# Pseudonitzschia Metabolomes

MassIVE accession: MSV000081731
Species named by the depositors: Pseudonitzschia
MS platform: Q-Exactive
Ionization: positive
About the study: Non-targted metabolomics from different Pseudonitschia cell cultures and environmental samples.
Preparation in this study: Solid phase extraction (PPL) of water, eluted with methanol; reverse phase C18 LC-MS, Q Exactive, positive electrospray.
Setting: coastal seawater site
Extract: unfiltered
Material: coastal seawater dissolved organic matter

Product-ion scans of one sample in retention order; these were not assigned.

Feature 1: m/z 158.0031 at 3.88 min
# intense
125.002
# moderate
97.008	106.992
# faint
78.997	148.018	158.003

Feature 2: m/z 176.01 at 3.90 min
# intense
125.003
# moderate
97.008	106.992	158.003	176.014
# faint
78.997	130.008	148.019	166.029

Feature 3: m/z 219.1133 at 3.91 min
# intense
159.092	160.076
# moderate
177.103	201.103	201.139	219.115
# faint
120.081	130.065	132.045	132.081	145.101	173.095	201.067	202.086

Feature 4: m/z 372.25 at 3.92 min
# intense
210.149
# moderate
100.112	128.071	182.154	227.176	228.160	337.212	354.239	355.224	372.251
# faint
83.086	100.076	111.044	140.071	192.139	209.165	245.186	336.228

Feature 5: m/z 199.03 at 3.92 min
# intense
125.003
# moderate
97.008	106.992	158.003	176.014
# faint
78.997	148.019

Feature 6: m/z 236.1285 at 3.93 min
# intense
194.966	204.102
# moderate
236.129
# faint
100.112	114.092	147.068	166.972	176.107	190.000	192.003	212.980	213.178	218.082	218.118	218.154

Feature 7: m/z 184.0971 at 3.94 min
# intense
124.076	184.097
# moderate
110.060	138.092	166.086
# faint
81.070	95.086	96.081	98.060	113.964	114.128	121.065	122.097	123.081	152.071	156.102	156.149	166.123

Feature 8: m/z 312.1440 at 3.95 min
# intense
87.044	266.139	312.147
# moderate
124.076	152.071	154.086	161.096	175.097	202.123	203.107	220.134	230.117	248.128	259.133	276.124	294.099	294.135	295.154

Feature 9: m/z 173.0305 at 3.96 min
# intense
122.019	150.014
# moderate
99.003	132.004
# faint
97.008	173.030

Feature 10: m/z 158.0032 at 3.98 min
# intense
125.002
# moderate
97.008	106.992
# faint
78.997	148.018

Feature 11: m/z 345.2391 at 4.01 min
# intense
114.092
# moderate
86.097	196.134	214.144	242.139	327.228	345.239
# faint
87.081	104.107	111.044	128.071	132.102	140.071	168.139	186.149	195.150	224.129	309.217

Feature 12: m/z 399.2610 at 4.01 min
# intense
210.149
# moderate
100.112	111.044	128.071	182.154	255.171	337.212	354.239	382.234	399.266
# faint
140.071	227.176	228.160	272.196	317.139	335.112	363.146	381.111

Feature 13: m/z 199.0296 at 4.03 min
# intense
125.003
# moderate
97.008	106.992	158.003	176.014
# faint
78.997	148.019

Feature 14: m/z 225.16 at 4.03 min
# intense
96.081	208.134
# moderate
95.049	114.092	196.962	214.973	225.161
# faint
112.076	119.086	123.081	124.076	147.117	149.060	165.091	165.128	189.128	190.123	191.107

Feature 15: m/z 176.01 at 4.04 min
# intense
125.003
# moderate
97.008	106.992	158.003	176.014
# faint
78.997	130.008	148.019	166.029

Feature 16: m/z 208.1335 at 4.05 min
# intense
184.970
# moderate
84.960	174.985	208.134
# faint
95.049	96.081	102.970	120.981	143.997	146.060	148.075	162.091	166.087	166.972	180.065	190.051	190.086	190.122

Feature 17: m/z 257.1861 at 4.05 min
# intense
114.092	208.134	225.160
# moderate
95.049	96.081	127.076	131.118
# faint
112.076	113.107	190.123	191.107	207.149	240.160	257.189

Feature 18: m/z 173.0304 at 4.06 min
# intense
122.019	150.014
# moderate
99.003	132.004
# faint
97.008	173.030

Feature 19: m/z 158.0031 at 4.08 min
# intense
125.002
# moderate
97.008	106.992
# faint
78.997	148.018

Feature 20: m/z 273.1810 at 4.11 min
# intense
96.081	114.091	206.118	224.129	256.155
# moderate
100.076	128.071	129.091	146.118	178.123	228.160	273.181
# faint
97.065	111.044	180.139	242.139

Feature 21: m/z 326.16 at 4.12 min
# intense
280.154	326.160
# moderate
80.050	95.086	133.101	140.071	161.097	166.087	174.128	175.112	202.123	203.107	207.139	220.134	234.149	248.129	262.144	308.113

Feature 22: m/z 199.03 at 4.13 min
# intense
125.003
# moderate
97.008	106.992	158.003	176.014
# faint
78.997	148.019

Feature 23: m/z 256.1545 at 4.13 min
# intense
96.081	114.092
# moderate
129.091	178.123	206.118	224.129	228.160
# faint
91.054	97.065	111.044	136.076	146.118	153.128	164.071	178.087	180.139	210.113	256.154

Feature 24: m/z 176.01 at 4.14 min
# intense
125.003
# moderate
97.008	106.992	158.003	176.014
# faint
78.997	130.008	148.019	166.029

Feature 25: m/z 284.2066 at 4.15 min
# intense
103.076
# moderate
147.102
# faint
81.070	89.060	93.070	107.086	109.065	119.086	133.086	146.027	163.112	261.054	266.105	266.140	266.176	266.212	267.124	267.180

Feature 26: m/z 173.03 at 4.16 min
# intense
122.019	150.014
# moderate
99.003	132.004
# faint
97.008	173.030

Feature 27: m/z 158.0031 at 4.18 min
# intense
125.002
# moderate
97.008	106.992
# faint
78.997	148.019

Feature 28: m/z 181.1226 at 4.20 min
# intense
125.060	163.112
# moderate
83.049	93.070	95.049	97.065	107.086	121.101	135.081	181.122
# faint
79.055	81.070	107.049	121.065	123.081	135.117	145.101	163.075

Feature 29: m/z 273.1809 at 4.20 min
# intense
96.081	114.092	206.118	224.129	256.155
# moderate
100.076	111.044	128.071	129.091	146.118	178.123	208.955	213.160	228.160	241.155	242.142	243.149
# faint
180.139

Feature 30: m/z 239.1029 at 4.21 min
# intense
239.104
# moderate
161.071	207.077
# faint
119.086	133.076	133.101	137.060	161.096	175.075	175.112	179.083	179.106	180.089	189.067	193.100	203.107	221.093	221.118

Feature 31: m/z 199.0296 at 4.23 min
# intense
125.003
# moderate
97.008	106.992	158.003	176.014
# faint
78.997	148.019

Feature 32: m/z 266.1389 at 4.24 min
# intense
266.138
# moderate
95.086	133.101	147.117	175.112	193.123	196.962	214.973	220.134	248.092	248.128	249.133
# faint
105.070	119.086	148.120	202.122	220.096	242.966

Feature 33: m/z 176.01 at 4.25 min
# intense
125.003
# moderate
97.008	106.992	158.003	176.014
# faint
78.997	130.008	148.019	166.029

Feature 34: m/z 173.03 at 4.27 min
# intense
122.019	150.014
# moderate
99.003	132.004
# faint
97.008	173.029

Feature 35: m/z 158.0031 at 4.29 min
# intense
125.002
# moderate
97.008	106.992
# faint
78.997	148.019

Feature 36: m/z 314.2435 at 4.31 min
# intense
100.112	170.154	210.149	297.217
# moderate
100.076	187.181	227.176	228.160	314.244
# faint
83.086	88.076	111.044	128.071	182.154	250.108	279.123	296.114	297.133

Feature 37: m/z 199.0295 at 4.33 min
# intense
125.003
# moderate
97.008	106.992	158.003	176.014
# faint
78.997	148.019

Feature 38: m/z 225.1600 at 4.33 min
# intense
98.097
# moderate
100.076	128.071	180.139	208.134
# faint
111.044	225.161

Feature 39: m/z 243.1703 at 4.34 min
# intense
198.149	226.144
# moderate
81.070	98.097	116.107	128.071
# faint
99.081	100.076	111.044	114.092	164.144	208.133	243.171

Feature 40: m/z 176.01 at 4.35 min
# intense
125.003
# moderate
97.008	106.992	158.003	176.014
# faint
78.997	130.008	148.019	166.029

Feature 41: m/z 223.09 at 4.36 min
# intense
178.971
# moderate
163.112	167.071	176.981	194.966
# faint
97.065	125.060	135.081	145.101	149.024	149.097	150.976	166.972	177.091	196.982	199.997	205.121	208.115

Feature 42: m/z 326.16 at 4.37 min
# intense
280.154	326.160
# moderate
88.039	95.086	119.086	133.101	161.096	175.112	193.123	202.123	203.107	220.134	230.118	248.128	266.139	294.134	308.149
# faint
80.050

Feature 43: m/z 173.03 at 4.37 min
# intense
122.019	150.014
# moderate
99.003	132.004
# faint
97.008	173.030

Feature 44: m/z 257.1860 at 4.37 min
# intense
98.096
# moderate
208.133	212.165	240.160
# faint
81.070	100.076	111.044	128.071	130.123	180.138	222.149	225.160

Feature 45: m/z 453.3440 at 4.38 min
# intense
435.334	453.344
# moderate
96.081	114.092	209.165	226.192	322.249
# faint
113.107	208.181	227.176	228.160	281.158	321.264	339.276	340.261

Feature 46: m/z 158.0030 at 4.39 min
# intense
125.002
# moderate
97.008	106.992
# faint
78.997	148.018

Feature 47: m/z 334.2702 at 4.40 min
# intense
98.097	225.160
# moderate
208.134	240.160	257.186
# faint
81.070	93.070	111.044	128.071	130.123	180.139	212.165	222.149	316.124	316.156	316.192

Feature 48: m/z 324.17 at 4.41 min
# intense
324.167
# moderate
152.107	194.118
# faint
98.060	110.060	114.092	131.118	176.107	180.139	193.134	250.130	263.988	274.130	291.983	292.141	301.088	306.135	307.201

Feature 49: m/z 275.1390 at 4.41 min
# intense
242.105	257.129
# moderate
212.107	228.090	229.098	229.134	275.139
# faint
138.091	197.083	200.095	213.067	214.126	224.095	227.082	239.119	240.103	241.098	247.076

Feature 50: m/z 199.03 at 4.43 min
# intense
125.003
# moderate
97.008	106.992	158.003	176.014
# faint
78.997	148.019

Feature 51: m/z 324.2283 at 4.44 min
# intense
110.060	152.107	180.139	194.118	324.224
# moderate
98.060	114.092	176.107	283.075	306.135	307.201
# faint
131.118	197.164	260.131	278.140	288.127	306.173	306.239

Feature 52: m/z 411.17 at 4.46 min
# intense
347.151	375.147	393.160	411.172
# moderate
83.049	95.050	109.065	119.086	135.080	201.091	215.107	283.133	287.127	301.143	329.139	347.110	357.132	365.122

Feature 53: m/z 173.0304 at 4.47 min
# intense
122.019	150.014
# moderate
99.003	132.004
# faint
97.008	173.030

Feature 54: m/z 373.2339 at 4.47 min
# intense
114.092
# moderate
210.149	242.139	373.234
# faint
96.081	100.112	111.044	182.154	214.144	224.129	228.160	337.213	355.224

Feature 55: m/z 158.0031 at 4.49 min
# intense
125.002
# moderate
97.008	106.992
# faint
78.997	148.018

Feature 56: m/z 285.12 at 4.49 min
# intense
253.097
# moderate
235.087	262.059
# faint
81.070	97.008	109.065	110.068	161.096	207.092	211.087	261.055

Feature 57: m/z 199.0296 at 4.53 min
# intense
125.003
# moderate
97.008	106.992	158.003	176.014
# faint
78.997	148.019

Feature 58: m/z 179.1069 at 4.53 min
# intense
133.101	179.106
# moderate
81.070	85.065	91.054	93.070	105.070	107.086	119.086	135.117	161.096
# faint
79.055	95.049	95.086	121.065	133.065	137.096	151.112

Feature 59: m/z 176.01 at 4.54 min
# intense
125.003
# moderate
97.008	106.992	158.003	176.014
# faint
78.997	130.008	148.019	166.029

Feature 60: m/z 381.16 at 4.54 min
# intense
317.140	345.135	363.146	381.156
# moderate
159.081	161.097	173.097	187.112	215.107	229.122	257.118	271.133	275.129	289.144	299.128	303.124	317.104	335.147

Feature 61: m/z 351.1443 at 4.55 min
# intense
333.136	351.145
# moderate
109.065	143.086	157.102	161.096	171.117	185.097	199.112	227.107	241.122	245.117	259.133	269.119	287.129	305.140	315.123	315.160

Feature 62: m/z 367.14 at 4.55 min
# intense
257.117	303.123	321.134	331.118	349.131	367.139
# moderate
173.097	187.112	201.092	201.127	215.107	229.123	243.101	275.129	285.113	285.149	303.159	331.155

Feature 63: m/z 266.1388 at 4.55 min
# intense
220.134	266.138
# moderate
80.050	95.086	119.086	126.055	133.101	161.096	202.123	248.127
# faint
93.070	145.101	152.071	157.101	175.112	193.123	198.076	214.973

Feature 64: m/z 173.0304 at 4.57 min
# intense
122.019	150.014
# moderate
99.003	132.004
# faint
97.008	173.030

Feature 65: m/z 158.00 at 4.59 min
# intense
125.002
# moderate
97.008	106.992
# faint
78.997	148.018	158.003

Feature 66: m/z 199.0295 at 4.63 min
# intense
125.003
# moderate
97.008	106.992	158.003	176.014
# faint
78.997	148.019

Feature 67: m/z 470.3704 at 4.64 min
# intense
453.344
# moderate
100.112	209.165	210.149	435.334
# faint
139.087	182.154	226.192	326.280	336.228

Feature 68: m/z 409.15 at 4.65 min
# intense
327.122	345.135	373.128	391.138	409.145
# moderate
145.101	229.123	241.122	253.123	257.118	271.133	285.112	299.128	303.123	327.158	363.146	373.171	391.180

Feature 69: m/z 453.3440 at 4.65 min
# intense
453.344
# moderate
100.112	209.165	210.149	226.192	435.334
# faint
83.086	111.044	127.087	128.071	139.087	182.154	227.176	228.160	326.280	335.245	336.228	417.324

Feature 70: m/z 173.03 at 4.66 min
# intense
122.019	150.014
# moderate
99.003	132.004
# faint
97.008	173.030

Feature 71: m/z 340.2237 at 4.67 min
# intense
114.055	196.134	323.197
# moderate
213.160	226.144	295.201	340.221
# faint
83.086	86.060	98.060	100.076	111.044	126.055	128.071	138.091	208.134

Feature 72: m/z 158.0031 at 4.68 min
# intense
125.002
# moderate
97.008	106.992
# faint
78.997	148.018

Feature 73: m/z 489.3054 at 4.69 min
# intense
489.308
# moderate
95.050	299.110
# faint
81.070	97.065	105.070	107.085	109.065	119.086	121.065	127.039	135.081	143.086	145.102	147.081	425.100	447.348	471.179

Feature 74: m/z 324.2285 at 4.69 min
# intense
110.060	180.139	307.201
# moderate
197.165	324.227
# faint
82.065	98.060	98.097	100.076	112.076	128.071	138.128
